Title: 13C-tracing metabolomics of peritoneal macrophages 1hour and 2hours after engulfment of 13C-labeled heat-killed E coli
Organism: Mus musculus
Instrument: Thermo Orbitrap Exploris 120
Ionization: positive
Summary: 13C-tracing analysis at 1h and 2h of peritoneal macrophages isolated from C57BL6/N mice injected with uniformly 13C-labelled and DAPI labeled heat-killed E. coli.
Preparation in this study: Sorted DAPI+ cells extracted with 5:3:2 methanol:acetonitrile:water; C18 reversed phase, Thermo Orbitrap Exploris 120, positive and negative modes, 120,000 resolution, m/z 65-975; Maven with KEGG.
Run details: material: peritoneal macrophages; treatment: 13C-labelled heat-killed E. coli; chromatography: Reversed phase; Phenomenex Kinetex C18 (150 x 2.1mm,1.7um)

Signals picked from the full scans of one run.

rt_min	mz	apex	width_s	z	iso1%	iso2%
1.49	83.038	6.4e4	4	-	-	-
1.50	81.521	7.7e5	1	-	-	-
1.50	219.134	1.0e6	7	-	-	-
1.50	249.127	1.9e5	13	1	13	-
1.52	202.078	7.2e5	7	-	-	-
1.52	99.512	1.2e6	3	-	-	-
1.52	425.215	8.4e4	48	-	-	-
1.53	81.521	7.8e5	1	-	-	-
1.54	110.020	9.3e5	1	-	-	-
1.55	246.145	2.3e5	14	-	-	-
1.56	110.020	8.9e5	2	-	-	-
1.56	184.986	2.0e5	7	-	-	-
1.61	203.139	5.0e5	8	-	-	-
1.61	176.972	4.4e5	41	-	-	-
1.61	81.521	6.8e5	6	-	-	-
1.61	223.988	4.4e5	56	1	7	-
1.61	200.972	3.6e5	56	-	-	-
1.61	199.988	2.8e5	44	-	-	-
1.62	186.956	7.0e5	8	1	5	-
1.62	182.985	5.2e5	3	-	-	-
1.62	260.160	2.0e5	13	1	13	-
1.62	204.967	1.0e5	38	-	-	-
1.64	111.020	9.2e5	3	-	-	-
1.64	102.128	1.5e5	3	-	-	-
1.64	116.524	5.6e4	50	-	-	-
1.64	367.703	2.2e5	1	-	-	-
1.64	194.118	2.1e5	2	-	-	-
1.64	578.024	2.1e5	1	2	88	-
1.64	367.954	1.8e5	1	-	-	-
1.64	464.720	1.4e5	1	-	-	-
1.64	464.971	1.3e5	1	-	-	-
1.64	450.716	1.1e5	1	-	-	-
1.64	489.935	7.3e4	1	-	-	-
1.65	578.275	2.2e5	1	-	-	-
1.65	203.139	9.9e5	4	1	9	-
1.65	720.389	5.8e5	1	-	-	-
1.65	281.150	1.7e5	3	1	14	-
1.65	210.112	5.8e4	2	-	-	-
1.65	581.777	5.7e4	2	-	-	-
1.65	269.647	5.3e4	2	-	-	-
1.66	237.123	4.7e5	3	1	12	-
1.66	756.409	3.5e5	1	2	132	-
1.66	719.386	2.8e5	1	2	138	-
1.66	755.907	2.0e5	1	-	-	-
1.66	718.884	1.6e5	1	-	-	-
1.66	755.406	1.2e5	1	-	-	-
1.66	273.164	1.2e5	1	-	-	-
1.66	718.382	7.4e4	2	-	-	-
1.66	453.912	7.2e4	1	3	73	-
1.66	720.889	6.5e4	1	-	-	-
1.66	494.258	6.6e5	1	-	-	-
1.66	494.008	5.3e5	1	2	60	-
1.66	102.034	5.2e5	8	-	-	-
1.66	485.438	4.9e5	1	-	-	-
1.66	395.608	4.7e5	1	-	-	-
1.66	264.169	4.7e5	1	2	24	-
1.66	395.407	4.5e5	1	-	-	-
1.66	485.238	3.6e5	1	-	-	-
1.66	224.631	3.2e5	1	2	23	-
1.66	485.639	3.1e5	1	-	-	-
1.66	606.295	2.6e5	1	-	-	-
1.66	517.275	2.4e5	1	2	47	-
1.66	546.252	1.7e5	1	-	-	-
1.66	485.839	1.5e5	1	-	-	-
1.66	494.759	1.2e5	2	-	-	-
1.66	396.009	1.2e5	1	-	-	-
1.66	546.502	1.0e5	1	-	-	-
1.66	345.186	8.5e4	1	-	-	-
1.66	109.023	7.0e4	42	-	-	-
1.66	255.813	5.8e4	1	-	-	-
1.66	638.807	1.1e6	1	-	-	-
1.66	638.556	8.8e5	1	2	91	-
1.66	233.150	7.6e5	3	1	11	-
1.66	622.326	5.2e5	1	-	-	-
1.66	622.075	4.8e5	1	2	76	-
1.66	498.062	4.8e5	1	-	-	-
1.66	639.308	4.2e5	1	-	-	-
1.66	511.247	3.1e5	1	-	-	-
1.66	253.142	3.1e5	1	2	28	-
1.66	498.263	3.0e5	1	-	-	-
1.66	366.206	3.0e5	1	-	-	-
1.66	189.123	2.8e5	4	-	-	-
1.66	394.221	2.6e5	1	-	-	-
1.66	498.463	1.8e5	1	-	-	-
1.66	511.448	1.5e5	1	-	-	-
1.66	394.716	1.2e5	1	2	41	-
1.66	424.698	1.1e5	1	-	-	-
1.67	214.647	3.6e5	1	-	-	-
1.67	261.145	2.0e5	3	1	13	-
1.67	237.450	1.8e5	1	-	-	-
1.67	247.129	1.8e5	4	1	10	-
1.67	365.861	1.5e5	1	-	-	-
1.67	355.672	1.2e5	1	-	-	-
1.67	274.648	1.2e5	1	-	-	-
1.67	231.170	1.2e5	3	-	-	-
1.67	337.186	8.2e4	1	-	-	-
1.67	228.650	6.4e4	1	-	-	-
1.67	324.190	5.4e4	2	-	-	-
1.67	110.020	1.1e6	4	-	-	-
1.67	667.078	1.0e6	1	-	-	-
1.67	111.020	8.8e5	1	-	-	-
1.67	666.827	7.9e5	1	2	100	-
1.67	534.265	7.1e5	1	-	-	-
1.67	667.579	3.8e5	1	-	-	-
1.67	534.465	2.2e5	1	-	-	-
1.67	439.224	1.3e5	1	-	-	-
1.67	110.522	9.3e4	36	-	-	-
1.67	322.690	7.5e4	2	-	-	-
1.67	286.176	5.4e4	1	-	-	-
1.68	606.783	7.7e5	1	-	-	-
1.68	606.533	6.4e5	1	2	83	-
1.68	411.746	9.9e4	1	-	-	-
1.68	384.772	3.6e5	1	-	-	-
1.68	221.170	3.0e5	1	-	-	-
1.68	389.227	8.8e4	1	-	-	-
1.68	307.697	7.1e4	1	-	-	-
1.68	654.343	5.9e4	2	-	-	-
1.69	566.049	1.1e6	1	-	-	-
1.69	646.913	1.1e6	1	-	-	-
1.69	925.079	1.1e6	1	-	-	-
1.69	314.181	1.0e6	1	-	-	-
1.69	578.802	9.3e5	1	-	-	-
1.69	679.066	9.3e5	1	-	-	-
1.69	565.799	8.6e5	1	-	-	-
1.69	679.209	8.6e5	1	-	-	-
1.69	925.280	7.3e5	1	-	-	-
1.69	792.077	7.1e5	1	-	-	-
1.69	678.923	6.8e5	1	-	-	-
1.69	791.910	6.0e5	1	3	106	-
1.69	418.238	5.9e5	1	-	-	-
1.69	754.564	5.9e5	1	-	-	-
1.69	679.353	5.6e5	1	-	-	-
1.69	646.340	5.6e5	1	-	-	-
1.69	681.212	5.5e5	1	-	-	-
1.69	773.069	5.3e5	1	-	-	-
1.69	263.684	5.1e5	1	2	21	-
1.69	642.478	5.1e5	1	-	-	-
1.69	73.420	5.1e5	1	-	-	-
1.69	681.068	5.1e5	1	-	-	-
1.69	924.278	4.7e5	1	-	-	-
1.69	794.412	4.6e5	1	2	49	-
1.69	662.917	4.6e5	1	-	-	-
1.69	794.245	4.5e5	1	3	91	-
1.69	73.435	4.5e5	1	-	-	-
1.69	680.925	4.4e5	1	-	-	-
1.69	642.765	3.9e5	1	-	-	-
1.69	749.390	3.9e5	1	-	-	-
1.69	73.404	3.9e5	1	-	-	-
1.69	792.411	3.7e5	1	-	-	-
1.69	749.224	3.7e5	1	3	88	-
1.69	642.622	3.7e5	1	-	-	-
1.69	663.061	3.7e5	1	-	-	-
1.69	678.780	3.7e5	1	-	-	-
1.69	772.902	3.7e5	1	3	111	-
1.69	85.638	3.6e5	1	-	-	-
1.69	85.656	3.5e5	1	-	-	-
1.69	594.309	3.5e5	1	-	-	-
1.69	679.496	3.4e5	1	-	-	-
1.69	642.335	3.4e5	1	-	-	-
1.69	681.355	3.4e5	1	-	-	-
1.69	578.928	3.2e5	1	-	-	-
1.69	647.199	3.2e5	1	-	-	-
1.69	263.935	3.2e5	1	-	-	-
1.69	73.451	3.2e5	1	-	-	-
1.69	594.434	2.9e5	1	-	-	-
1.69	596.061	2.7e5	1	-	-	-
1.69	670.920	2.7e5	1	-	-	-
1.69	566.425	2.7e5	1	-	-	-
1.69	546.524	2.6e5	1	2	63	-
1.69	791.742	2.6e5	1	1	60	-
1.69	773.403	2.6e5	1	-	-	-
1.69	594.183	2.6e5	1	2	57	-
1.69	681.498	2.5e5	1	-	-	-
1.69	580.303	2.5e5	1	-	-	-
1.69	580.178	2.4e5	1	-	-	-
1.69	782.573	2.4e5	1	-	-	-
1.69	596.186	2.3e5	1	-	-	-
1.69	749.725	2.2e5	1	-	-	-
1.69	779.553	2.1e5	1	3	81	-
1.69	242.175	2.1e5	1	-	-	-
1.69	594.560	2.1e5	1	-	-	-
1.69	562.169	2.1e5	1	-	-	-
1.69	668.332	2.0e5	1	-	-	-
1.69	670.777	1.9e5	1	-	-	-
1.69	663.204	1.9e5	1	-	-	-
1.69	73.467	1.8e5	1	-	-	-
1.69	794.078	1.8e5	1	1	61	-
1.69	562.294	1.6e5	1	-	-	-
1.69	562.419	1.6e5	1	-	-	-
1.69	679.639	1.5e5	1	-	-	-
1.69	73.388	1.5e5	1	-	-	-
1.69	780.053	1.5e5	1	-	-	-
1.69	642.908	1.5e5	1	-	-	-
1.69	351.243	1.4e5	1	3	50	-
1.69	779.385	1.4e5	1	2	124	-
1.69	782.406	1.4e5	1	3	167	-
1.69	681.642	1.4e5	1	-	-	-
1.69	950.290	1.3e5	1	-	-	-
1.69	773.737	1.2e5	1	-	-	-
1.69	671.207	1.2e5	1	-	-	-
1.69	782.908	1.1e5	1	-	-	-
1.69	85.601	1.1e5	1	-	-	-
1.69	749.056	1.1e5	1	-	-	-
1.69	587.182	1.1e5	1	-	-	-
1.69	642.192	1.1e5	1	-	-	-
1.69	663.347	9.9e4	1	-	-	-
1.69	668.619	8.9e4	1	-	-	-
1.69	950.691	8.8e4	1	-	-	-
1.69	899.067	8.7e4	1	-	-	-
1.69	336.567	8.1e4	1	-	-	-
1.69	587.306	8.1e4	1	-	-	-
1.69	935.262	8.1e4	1	-	-	-
1.69	671.350	7.5e4	1	-	-	-
1.69	935.461	7.1e4	1	-	-	-
1.69	828.257	6.9e4	1	-	-	-
1.69	562.669	6.8e4	1	-	-	-
1.69	519.990	6.2e4	1	-	-	-
1.69	754.230	1.0e6	1	-	-	-
1.69	754.063	8.1e5	1	3	107	-
1.69	566.174	6.6e5	1	-	-	-
1.69	647.056	5.0e5	1	-	-	-
1.69	252.677	4.0e5	1	-	-	-
1.69	794.746	3.2e5	1	-	-	-
1.69	905.075	1.9e5	1	-	-	-
1.69	503.266	1.7e5	1	-	-	-
1.69	728.042	1.7e5	1	-	-	-
1.69	252.928	1.5e5	1	-	-	-
1.69	727.875	1.5e5	1	-	-	-
1.69	950.492	6.8e4	1	-	-	-
1.69	953.094	5.6e4	1	-	-	-
1.70	758.773	3.2e5	1	-	-	-
1.70	759.373	2.2e5	1	-	-	-
1.70	948.464	1.2e5	1	-	-	-
1.70	778.135	1.2e5	1	-	-	-
1.70	290.189	8.4e4	2	-	-	-
1.70	288.939	5.6e4	1	-	-	-
1.70	499.772	3.3e5	1	-	-	-
1.70	499.521	3.3e5	2	-	-	-
1.70	399.818	3.3e5	1	-	-	-
1.70	400.019	3.0e5	1	-	-	-
1.70	302.472	2.2e5	1	3	46	-
1.70	500.273	8.0e4	1	-	-	-
1.70	890.491	5.5e4	1	-	-	-
1.70	366.205	2.6e5	1	-	-	-
1.71	445.443	4.3e5	1	-	-	-
1.71	556.303	2.9e5	1	-	-	-
1.71	532.444	6.6e4	1	-	-	-
1.71	460.747	1.2e6	1	-	-	-
1.71	460.496	1.1e6	1	2	57	-
1.71	565.604	8.2e5	1	3	79	-
1.71	516.482	7.4e5	1	-	-	-
1.71	516.683	6.1e5	1	-	-	-
1.71	613.659	4.6e5	1	3	91	-
1.71	556.552	4.5e5	1	-	-	-
1.71	556.801	4.5e5	1	-	-	-
1.71	516.281	4.2e5	1	-	-	-
1.71	292.192	4.1e5	1	-	-	-
1.71	457.982	3.7e5	1	-	-	-
1.71	445.642	3.7e5	1	-	-	-
1.71	447.479	3.6e5	1	-	-	-
1.71	281.186	3.1e5	1	-	-	-
1.71	447.229	3.1e5	1	-	-	-
1.71	292.443	2.8e5	1	-	-	-
1.71	445.244	2.8e5	1	-	-	-
1.71	433.833	2.6e5	1	-	-	-
1.71	459.646	2.4e5	1	-	-	-
1.71	645.602	2.4e5	1	-	-	-
1.71	542.291	2.3e5	1	-	-	-
1.71	434.034	2.3e5	1	-	-	-
1.71	542.040	2.0e5	1	-	-	-
1.71	285.158	1.9e5	1	-	-	-
1.71	465.851	1.5e5	1	-	-	-
1.71	465.653	1.3e5	1	-	-	-
1.72	519.285	9.3e5	1	-	-	-
1.72	519.085	9.2e5	1	-	-	-
1.72	519.486	8.3e5	1	-	-	-
1.72	648.855	6.4e5	1	-	-	-
1.72	517.277	6.1e5	1	2	61	-
1.72	517.527	5.8e5	1	2	35	-
1.72	280.186	4.2e5	1	3	46	-
1.72	648.604	4.0e5	1	2	105	-
1.72	391.719	3.1e5	1	-	-	-
1.72	391.970	2.9e5	1	-	-	-
1.72	540.684	2.9e5	1	-	-	-
1.72	398.994	2.7e5	1	-	-	-
1.72	437.250	2.4e5	1	-	-	-
1.72	578.313	2.3e5	1	-	-	-
1.72	739.387	1.9e5	2	-	-	-
1.72	574.808	1.7e5	1	-	-	-
1.72	507.775	1.1e6	1	2	66	-
1.72	90.526	1.0e6	1	-	-	-
1.72	99.513	8.5e5	2	-	-	-
1.72	237.123	8.0e5	1	-	-	-
1.72	265.155	7.9e5	1	-	-	-
1.72	205.097	5.8e5	1	-	-	-
1.72	102.034	5.7e5	2	-	-	-
1.72	112.018	5.4e5	2	-	-	-
1.72	719.049	4.2e5	1	3	128	-
1.72	202.078	4.1e5	1	-	-	-
1.72	81.521	4.0e5	1	-	-	-
1.72	561.625	3.7e5	1	3	124	-
1.72	592.969	3.7e5	1	3	98	-
1.72	540.483	3.5e5	1	-	-	-
1.72	561.656	3.2e5	1	3	62	-
1.72	611.574	2.7e5	1	2	118	-
1.72	863.058	2.6e5	1	-	-	-
1.72	328.199	2.5e5	1	-	-	-
1.72	90.507	2.5e5	2	-	-	-
1.72	719.215	2.5e5	1	3	88	-
1.72	100.510	2.4e5	2	-	-	-
1.72	540.040	2.4e5	1	-	-	-
1.72	539.790	2.3e5	1	2	75	-
1.72	82.537	2.3e5	2	-	-	-
1.72	342.875	2.2e5	1	-	-	-
1.72	689.219	2.2e5	1	-	-	-
1.72	544.283	2.0e5	1	-	-	-
1.72	461.486	2.0e5	1	-	-	-
1.72	765.402	2.0e5	1	-	-	-
1.72	540.884	2.0e5	1	-	-	-
1.72	701.228	1.9e5	2	-	-	-
1.72	94.045	1.9e5	1	-	-	-
1.72	461.235	1.8e5	1	-	-	-
1.72	110.522	1.7e5	2	-	-	-
1.72	647.343	1.7e5	1	-	-	-
1.72	99.014	1.6e5	2	-	-	-
1.72	676.699	1.6e5	1	-	-	-
1.72	654.310	1.4e5	1	-	-	-
1.72	768.405	8.8e4	1	-	-	-
1.73	814.829	6.1e5	1	-	-	-
1.73	449.764	5.9e5	1	2	59	-
1.73	373.731	3.7e5	1	-	-	-
1.73	799.619	3.3e5	1	-	-	-
1.73	464.271	3.0e5	1	-	-	-
1.73	748.545	2.7e5	1	-	-	-
1.73	696.656	2.7e5	1	-	-	-
1.73	812.427	2.6e5	1	-	-	-
1.73	675.353	2.6e5	1	-	-	-
1.73	806.625	2.5e5	1	-	-	-
1.73	830.228	2.5e5	1	-	-	-
1.73	713.378	2.4e5	1	-	-	-
1.73	811.824	2.4e5	1	-	-	-
1.73	556.081	2.2e5	1	-	-	-
1.73	814.428	2.1e5	1	1	63	-
1.73	423.229	1.9e5	2	-	-	-
1.73	700.941	1.9e5	1	-	-	-
1.73	257.170	1.8e5	1	-	-	-
1.73	748.377	1.8e5	1	-	-	-
1.73	739.554	1.7e5	1	-	-	-
1.73	97.515	1.6e5	1	-	-	-
1.73	481.262	1.6e5	1	-	-	-
1.73	725.886	1.4e5	1	-	-	-
1.73	670.501	5.9e5	1	-	-	-
1.73	741.887	5.7e5	1	-	-	-
1.73	741.720	5.6e5	1	-	-	-
1.73	814.628	5.0e5	1	-	-	-
1.73	670.358	4.9e5	1	-	-	-
1.73	450.015	4.8e5	1	-	-	-
1.73	815.029	4.7e5	1	-	-	-
1.73	464.020	4.2e5	1	2	46	-
1.73	781.916	3.8e5	1	-	-	-
1.73	670.215	3.8e5	1	-	-	-
1.73	742.054	3.3e5	1	-	-	-
1.73	806.424	3.0e5	1	-	-	-
1.73	636.046	3.0e5	1	-	-	-
1.73	700.799	2.9e5	1	-	-	-
1.73	599.350	2.8e5	1	3	78	-
1.73	635.761	2.8e5	1	-	-	-
1.73	817.628	2.7e5	1	-	-	-
1.73	518.956	2.6e5	1	-	-	-
1.73	674.782	2.6e5	1	-	-	-
1.73	890.062	2.5e5	1	-	-	-
1.73	507.845	2.4e5	1	-	-	-
1.73	781.749	2.4e5	1	3	125	-
1.73	746.883	2.4e5	1	3	83	-
1.73	674.925	2.3e5	1	-	-	-
1.73	770.236	2.3e5	1	2	124	-
1.73	889.862	2.2e5	1	-	-	-
1.73	747.383	2.1e5	1	-	-	-
1.73	678.645	2.1e5	1	-	-	-
1.73	636.332	2.1e5	1	-	-	-
1.73	817.828	2.0e5	1	-	-	-
1.73	750.731	2.0e5	1	-	-	-
1.73	640.471	2.0e5	1	-	-	-
1.73	742.221	1.8e5	1	-	-	-
1.73	787.078	1.7e5	1	2	138	-
1.73	670.788	1.7e5	1	-	-	-
1.73	555.880	1.6e5	1	-	-	-
1.73	586.939	1.6e5	1	-	-	-
1.73	705.223	1.6e5	1	-	-	-
1.73	766.605	1.4e5	1	-	-	-
1.73	751.554	1.3e5	1	-	-	-
1.73	829.435	1.3e5	1	-	-	-
1.73	818.229	1.2e5	1	-	-	-
1.73	670.070	1.2e5	1	-	-	-
1.73	674.169	9.6e4	2	-	-	-
1.74	332.871	6.6e5	1	3	61	-
1.74	635.903	2.2e5	1	-	-	-
1.74	640.614	1.8e5	1	-	-	-
1.74	818.030	1.8e5	1	-	-	-
1.74	590.685	1.6e5	1	-	-	-
